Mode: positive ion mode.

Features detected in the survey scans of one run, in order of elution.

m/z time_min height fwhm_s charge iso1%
110.021 3.97 1.0e1 10 - -
177.052 3.98 1.1e1 3 - -
110.017 3.98 1.0e1 5 - -
726.005 3.99 2.9e1 4 - -
130.971 4.00 4.1e1 4 - -
432.005 4.00 3.8e1 5 - -
433.993 4.00 2.4e1 3 - -
114.975 4.00 1.0e1 4 - -
147.044 4.00 8.3e0 4 - -
112.966 4.00 5.7e0 4 - -
435.976 4.01 4.5e1 3 - -
431.997 4.01 3.7e1 5 - -
579.174 4.01 6.1e0 5 - -
149.027 4.01 5.1e0 5 - -
209.154 4.02 2.4e1 2 - -
406.188 4.02 1.8e1 4 - -
158.005 4.02 1.6e1 8 - -
112.963 4.02 9.7e0 5 - -
778.180 4.02 7.1e0 3 - -
141.960 4.03 3.0e1 14 - -
272.115 4.03 4.2e1 3 - -
112.018 4.04 1.1e1 9 - -
603.104 4.05 2.7e1 6 - -
452.235 4.06 3.1e1 3 - -
331.548 4.06 1.0e1 4 - -
667.093 4.08 1.8e1 3 - -
958.143 4.08 4.4e1 3 - -
728.206 4.08 3.7e1 3 - -
293.069 4.09 3.1e1 4 - -
640.262 4.09 1.0e1 5 - -
605.104 4.09 6.1e0 6 - -
612.157 4.10 4.3e1 4 - -
789.221 4.10 9.4e0 3 - -
158.000 4.12 1.0e1 3 - -
130.967 4.13 3.8e1 5 - -
130.006 4.13 1.0e1 5 - -
159.104 4.14 2.2e1 3 - -
111.017 4.14 2.5e1 5 - -
330.558 4.15 3.3e1 3 2 42
1151.280 4.15 2.7e1 4 1 67
